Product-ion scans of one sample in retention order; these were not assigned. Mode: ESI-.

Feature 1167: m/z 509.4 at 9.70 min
126.9;100%, 241.2;49%, 269.2;38%, 509.2;34%, 509.3;34%

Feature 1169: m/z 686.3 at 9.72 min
126.9;100%, 641.6;44%, 312.3;41%, 289.2;17%, 134.9;16%, 540.3;15%, 343.0;14%, 642.6;14%

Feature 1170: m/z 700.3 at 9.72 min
312.3;100%, 641.6;74%, 126.9;40%, 313.3;35%, 642.6;34%, 496.3;18%, 476.3;14%, 540.3;8%, 456.3;7%, 305.0;7%, 457.3;6%, 265.0;6%, 369.3;6%, 497.3;5%

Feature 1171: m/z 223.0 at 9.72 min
223.0;100%, 208.0;54%

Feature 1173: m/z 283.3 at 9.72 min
283.3;100%, 282.3;18%

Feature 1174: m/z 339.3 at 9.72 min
339.3;100%, 281.2;24%

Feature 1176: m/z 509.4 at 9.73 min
509.3;100%, 176.1;80%, 433.3;73%, 126.9;59%

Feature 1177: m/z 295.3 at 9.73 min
295.3;100%, 187.1;3%

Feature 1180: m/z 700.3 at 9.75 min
312.3;100%, 641.6;50%, 126.9;24%, 516.3;19%, 313.3;18%, 642.6;16%, 496.3;14%, 476.3;13%, 369.3;9%, 477.3;7%, 456.3;5%, 493.6;5%, 540.3;4%, 305.0;4%, 497.3;4%, 560.3;3%, 370.3;3%, 541.3;3%

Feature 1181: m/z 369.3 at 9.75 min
126.9;100%

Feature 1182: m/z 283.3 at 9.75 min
283.3;100%, 217.0;9%

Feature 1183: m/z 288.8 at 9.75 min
126.9;100%, 117.0;89%

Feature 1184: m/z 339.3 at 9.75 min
339.3;100%, 339.3;90%, 295.3;40%

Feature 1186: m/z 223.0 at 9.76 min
223.0;100%

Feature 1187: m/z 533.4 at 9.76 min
473.4;100%, 474.4;32%, 126.9;9%, 533.4;7%, 475.4;4%

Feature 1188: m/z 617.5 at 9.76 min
126.9;100%, 601.5;22%, 531.4;21%, 363.2;11%, 364.2;10%, 602.5;10%, 532.4;6%, 533.4;6%, 617.5;6%, 377.3;5%, 284.3;4%

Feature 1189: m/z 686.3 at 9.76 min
126.9;100%, 312.3;66%, 641.6;34%, 642.6;22%, 116.9;12%, 476.3;12%, 313.3;12%, 337.2;10%

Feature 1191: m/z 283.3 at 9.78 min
283.3;100%

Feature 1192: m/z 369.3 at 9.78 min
125.1;100%

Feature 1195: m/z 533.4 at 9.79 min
473.4;100%, 474.4;37%, 475.4;10%, 126.9;8%, 533.3;5%, 219.1;3%

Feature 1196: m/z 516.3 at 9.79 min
126.9;100%

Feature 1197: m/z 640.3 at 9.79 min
161.1;100%, 126.9;86%

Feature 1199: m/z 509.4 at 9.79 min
126.9;100%, 373.2;38%

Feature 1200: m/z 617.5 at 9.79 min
126.9;100%, 531.4;40%, 601.4;38%, 363.2;30%, 532.4;21%, 617.5;15%, 366.2;8%, 364.2;8%, 365.2;8%, 602.4;8%, 439.8;8%, 603.4;6%

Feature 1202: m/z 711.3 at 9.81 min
711.3;100%, 443.2;34%, 126.9;10%, 444.2;7%

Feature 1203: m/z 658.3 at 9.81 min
126.9;100%, 284.3;79%, 312.3;48%, 185.4;22%, 616.3;20%, 468.3;18%, 257.9;14%, 261.0;14%

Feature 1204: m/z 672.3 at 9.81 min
284.3;100%, 285.3;23%, 448.2;21%, 468.3;16%, 126.9;14%, 488.3;12%, 428.2;9%, 489.3;7%, 305.0;6%, 408.2;5%, 469.3;5%, 134.9;4%, 592.2;4%

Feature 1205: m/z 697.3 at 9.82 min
126.9;100%, 697.3;97%, 365.3;66%, 312.3;32%, 429.2;27%, 366.3;23%, 516.3;20%, 369.3;16%, 134.9;15%, 473.3;13%, 476.3;13%, 333.2;12%, 496.3;11%

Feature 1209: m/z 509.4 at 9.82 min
286.0;100%, 287.0;85%, 509.3;72%, 126.9;60%, 255.2;47%

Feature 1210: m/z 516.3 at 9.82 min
126.9;100%, 473.4;52%

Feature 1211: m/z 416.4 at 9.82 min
220.1;100%, 369.1;100%

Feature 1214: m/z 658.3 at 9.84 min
126.9;100%, 284.3;49%, 312.3;41%, 285.3;20%, 448.2;15%

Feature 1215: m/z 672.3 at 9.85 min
284.3;100%, 285.3;29%, 448.2;26%, 468.3;25%, 488.3;17%, 512.2;15%, 126.9;14%, 428.2;13%, 449.2;10%, 474.3;10%, 469.3;7%, 473.3;7%, 141.3;6%, 285.0;6%, 612.3;5%, 408.2;4%, 398.3;4%, 504.5;4%

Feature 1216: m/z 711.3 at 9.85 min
711.3;100%, 443.2;25%, 126.9;15%, 444.2;11%, 445.2;8%, 711.2;8%, 381.4;7%

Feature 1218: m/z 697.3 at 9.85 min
473.3;100%, 126.9;97%, 697.3;78%, 312.3;63%, 474.3;60%, 365.3;56%, 429.2;39%, 366.3;17%, 430.2;15%, 516.3;14%

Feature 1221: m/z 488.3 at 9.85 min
126.9;100%, 488.3;64%

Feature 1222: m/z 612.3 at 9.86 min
283.3;100%, 284.3;15%, 533.3;6%, 534.4;4%, 126.9;4%, 281.2;3%, 535.4;2%, 282.3;1%, 536.4;1%

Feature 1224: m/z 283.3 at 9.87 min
283.3;100%

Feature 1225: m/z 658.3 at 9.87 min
126.9;100%, 312.3;72%, 284.3;70%, 313.3;35%, 283.3;22%, 428.2;19%, 448.2;15%, 576.3;14%

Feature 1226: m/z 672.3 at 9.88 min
284.3;100%, 285.3;25%, 468.2;17%, 448.2;16%, 473.3;13%, 126.9;12%, 428.2;11%, 512.2;11%, 282.3;7%, 469.3;7%, 285.0;6%, 488.3;6%, 408.2;4%, 283.3;4%, 172.9;4%, 489.2;4%, 388.2;4%, 449.2;4%

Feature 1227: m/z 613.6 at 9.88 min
283.3;100%, 284.3;17%, 285.3;1%

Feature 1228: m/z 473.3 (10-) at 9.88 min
473.4;100%, 473.3;26%, 475.4;12%, 126.9;9%, 321.2;6%

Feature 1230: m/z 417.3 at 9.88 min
255.2;100%, 341.3;54%

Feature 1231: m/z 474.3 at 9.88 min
474.4;100%, 219.1;93%, 474.3;68%, 439.4;34%

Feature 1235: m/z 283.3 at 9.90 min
283.3;100%, 283.3;1%

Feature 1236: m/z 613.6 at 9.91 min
283.3;100%, 284.3;17%, 126.9;2%, 285.3;1%

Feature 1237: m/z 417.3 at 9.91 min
255.2;100%, 113.0;70%

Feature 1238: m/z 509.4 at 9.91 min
285.0;100%, 287.0;71%, 286.0;69%, 126.9;37%, 363.2;21%, 509.4;21%

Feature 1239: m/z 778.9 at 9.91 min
126.9;100%, 288.8;2%, 283.3;2%

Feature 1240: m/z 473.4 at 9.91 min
473.4;100%, 473.3;24%

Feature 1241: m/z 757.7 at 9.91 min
283.3;100%, 116.9;19%, 284.3;16%, 126.9;8%, 285.3;3%, 115.0;3%, 473.4;3%, 284.3;2%, 739.4;2%, 347.2;2%

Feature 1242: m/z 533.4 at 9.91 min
473.4;100%, 474.4;35%, 126.9;11%, 475.4;7%, 533.4;4%, 457.4;4%, 219.1;3%, 111.1;2%

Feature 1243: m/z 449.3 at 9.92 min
433.3;100%, 363.2;84%, 434.3;69%, 435.3;22%, 284.3;18%, 382.2;16%, 405.3;16%

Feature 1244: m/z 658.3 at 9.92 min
126.9;100%, 312.3;71%, 284.3;64%, 313.3;47%, 283.3;26%, 428.2;24%

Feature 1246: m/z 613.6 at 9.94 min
283.3;100%, 284.3;15%, 534.3;2%, 285.3;2%, 533.3;1%, 126.9;1%

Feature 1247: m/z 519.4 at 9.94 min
473.4;100%, 474.4;31%, 126.9;9%

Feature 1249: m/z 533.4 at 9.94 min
473.4;100%, 474.4;43%, 126.9;10%, 475.4;8%, 533.4;5%, 457.4;2%, 474.2;2%

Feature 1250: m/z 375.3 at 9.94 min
375.3;100%

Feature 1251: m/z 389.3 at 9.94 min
329.3;100%

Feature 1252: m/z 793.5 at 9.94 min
793.5;100%, 126.9;45%

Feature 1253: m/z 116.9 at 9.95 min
116.9;100%

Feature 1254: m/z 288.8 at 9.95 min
243.1;100%

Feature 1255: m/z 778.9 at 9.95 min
126.9;100%, 288.8;6%, 283.3;2%

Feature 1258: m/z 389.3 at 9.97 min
330.3;100%, 329.3;47%

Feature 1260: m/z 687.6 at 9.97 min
641.6;100%, 126.9;85%, 642.6;39%, 312.3;33%, 134.9;26%, 299.2;18%, 256.2;17%, 116.9;17%

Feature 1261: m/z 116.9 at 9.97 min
116.9;100%

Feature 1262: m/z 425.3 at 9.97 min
365.2;100%

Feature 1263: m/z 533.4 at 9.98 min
473.4;100%, 474.4;39%, 126.9;10%, 475.4;7%, 533.4;4%, 219.1;3%, 131.0;3%

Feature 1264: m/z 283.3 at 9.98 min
283.3;100%, 265.3;1%, 235.8;1%

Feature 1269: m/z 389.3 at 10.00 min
329.3;100%, 330.3;28%

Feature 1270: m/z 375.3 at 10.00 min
375.3;100%

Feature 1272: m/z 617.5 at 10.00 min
363.2;100%, 531.4;93%, 601.5;85%, 126.9;77%, 284.3;61%, 283.3;48%, 617.5;45%, 532.4;42%, 285.3;32%, 602.5;30%, 364.2;26%, 285.1;14%, 533.4;14%, 137.1;14%

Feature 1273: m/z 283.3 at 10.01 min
283.3;100%, 265.3;2%, 283.2;1%, 131.0;1%, 160.1;1%

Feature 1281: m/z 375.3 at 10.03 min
375.3;100%

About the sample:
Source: Asparagopsis taxiformis
Mass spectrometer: Bruker timsTOF
This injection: material: gametophyte thalli; time: Summer; sampling year: 2023; month: 6; sample source: sample
Data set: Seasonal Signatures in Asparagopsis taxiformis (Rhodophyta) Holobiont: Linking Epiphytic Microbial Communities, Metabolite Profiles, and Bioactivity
